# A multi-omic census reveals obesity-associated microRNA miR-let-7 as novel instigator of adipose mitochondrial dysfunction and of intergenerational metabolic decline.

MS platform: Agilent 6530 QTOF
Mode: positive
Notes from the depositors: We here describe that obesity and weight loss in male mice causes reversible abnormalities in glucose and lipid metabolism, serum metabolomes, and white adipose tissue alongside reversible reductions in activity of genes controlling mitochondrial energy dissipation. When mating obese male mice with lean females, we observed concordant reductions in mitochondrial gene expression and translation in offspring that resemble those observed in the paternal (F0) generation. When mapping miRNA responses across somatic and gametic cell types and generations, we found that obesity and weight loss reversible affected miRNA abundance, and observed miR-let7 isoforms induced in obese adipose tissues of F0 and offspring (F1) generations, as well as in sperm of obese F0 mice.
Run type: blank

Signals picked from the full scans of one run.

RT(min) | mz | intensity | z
0.88 | 378.900 | 2.2e3 | -
0.88 | 718.839 | 1.7e3 | -
0.88 | 514.874 | 2.3e3 | -
0.89 | 177.135 | 3.7e3 | -
0.89 | 60.056 | 1.6e3 | -
0.89 | 110.008 | 9.6e2 | -
0.90 | 382.866 | 1.8e3 | -
0.90 | 206.010 | 1.4e3 | -
0.90 | 45.034 | 1.3e3 | -
0.90 | 158.920 | 1.1e3 | -
0.90 | 86.060 | 1.1e3 | -
0.90 | 62.060 | 9.0e2 | -
0.90 | 190.037 | 7.6e2 | -
0.90 | 279.961 | 1.2e3 | -
0.90 | 600.800 | 1.0e3 | -
0.90 | 264.000 | 9.4e2 | -
0.90 | 60.080 | 8.2e2 | -
0.91 | 42.034 | 2.9e3 | -
0.91 | 465.960 | 2.5e3 | -
0.91 | 585.918 | 2.3e3 | -
0.91 | 377.940 | 2.2e3 | -
0.91 | 370.839 | 1.9e3 | -
0.91 | 257.983 | 1.8e3 | -
0.91 | 497.900 | 1.2e3 | -
0.91 | 360.885 | 9.3e2 | -
0.91 | 109.090 | 9.1e2 | -
0.92 | 355.958 | 2.7e3 | -
0.92 | 240.927 | 2.6e3 | -
0.92 | 291.131 | 1.9e3 | -
0.92 | 438.855 | 1.4e3 | -
0.92 | 120.965 | 1.3e3 | -
0.92 | 327.993 | 1.2e3 | -
0.92 | 595.876 | 1.1e3 | -
0.92 | 460.835 | 1.1e3 | -
0.92 | 459.939 | 1.1e3 | -
0.92 | 208.034 | 3.3e3 | -
0.92 | 281.046 | 2.9e3 | -
0.92 | 430.862 | 2.7e3 | -
0.92 | 446.834 | 1.6e3 | -
0.92 | 80.974 | 1.3e3 | -
